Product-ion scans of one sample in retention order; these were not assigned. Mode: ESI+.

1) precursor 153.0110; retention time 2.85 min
141.0166 (100.0)
97.0071 (91.4)
110.0190 (43.6)
140.9813 (36.2)
123.0079 (30.9)
109.0105 (27.8)
78.9965 (27.2)
138.9999 (16.1)
108.9899 (15.4)
79.0232 (14.2)

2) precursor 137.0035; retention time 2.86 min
95.0090 (100.0)
86.9934 (51.6)
95.9979 (35.7)
104.0142 (21.1)
86.0042 (19.4)
77.9871 (18.7)
116.0065 (11.4)
97.0064 (6.9)
87.9985 (5.8)
77.8751 (3.2)

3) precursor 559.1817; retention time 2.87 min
559.1828 (100.0)
397.1293 (40.8)
411.1288 (14.7)
154.9862 (8.0)
519.4745 (7.7)
365.0944 (7.4)
249.0745 (6.7)
499.2085 (5.3)
168.0336 (5.0)
437.0985 (4.6)

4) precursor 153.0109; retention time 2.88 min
97.0079 (100.0)
141.0100 (36.4)
101.0145 (32.9)
123.0086 (28.4)
78.9960 (21.8)
118.0182 (20.7)
122.9696 (19.3)
138.9966 (18.6)
141.9888 (17.2)
109.0110 (13.7)

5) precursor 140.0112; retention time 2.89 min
99.0022 (100.0)
97.0078 (61.6)
78.9935 (37.4)
110.0083 (22.6)
88.9949 (22.1)
124.9710 (19.5)
125.9733 (18.6)
127.9857 (15.4)
79.9919 (14.5)
97.9923 (14.3)

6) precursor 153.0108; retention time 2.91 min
97.0082 (100.0)
104.9947 (31.9)
78.9948 (30.7)
123.0057 (30.7)
141.0141 (30.5)
101.0142 (24.0)
139.0016 (18.5)
118.0176 (15.2)
74.9297 (15.0)
140.9745 (15.0)

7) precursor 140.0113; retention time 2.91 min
99.0034 (100.0)
97.0070 (91.5)
78.9964 (54.0)
125.9727 (50.7)
79.0211 (34.3)
117.0138 (29.5)
123.9776 (28.1)
97.9875 (23.0)
124.9638 (21.2)
122.9835 (20.4)

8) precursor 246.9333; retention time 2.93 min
159.0072 (100.0)
186.9277 (100.0)
143.0109 (73.7)
187.0015 (61.5)
171.9068 (56.5)
143.9837 (54.2)
153.8954 (52.7)
168.9899 (42.8)
168.9169 (28.6)
125.0013 (22.5)

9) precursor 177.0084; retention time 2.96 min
95.0089 (100.0)
104.0139 (41.1)
86.0033 (36.7)
96.0065 (33.5)
116.0049 (21.2)
86.9941 (16.8)
117.0033 (15.3)
125.0115 (14.2)
105.0135 (13.9)
118.0019 (11.1)

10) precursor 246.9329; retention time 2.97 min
159.0070 (100.0)
186.9277 (68.8)
187.0019 (54.6)
143.9827 (44.0)
171.9048 (35.4)
143.0114 (35.2)
168.9919 (35.2)
153.8960 (25.6)
168.9180 (25.3)
125.0006 (18.6)

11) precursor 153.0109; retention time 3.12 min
97.0070 (100.0)
104.9956 (44.9)
101.0150 (32.5)
141.0186 (21.7)
109.0119 (19.0)
90.9752 (17.2)
78.9967 (15.8)
70.9449 (14.5)
123.0106 (12.9)
118.0204 (9.7)

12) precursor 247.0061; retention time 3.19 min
159.0065 (100.0)
186.9276 (61.7)
187.0021 (61.6)
143.0122 (52.2)
171.9050 (43.3)
143.9831 (39.0)
153.8922 (30.8)
168.9921 (30.6)
168.9156 (27.0)
125.0012 (19.6)

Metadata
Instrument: Maxis II HD Bruker q-TOF
Run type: standard
Project: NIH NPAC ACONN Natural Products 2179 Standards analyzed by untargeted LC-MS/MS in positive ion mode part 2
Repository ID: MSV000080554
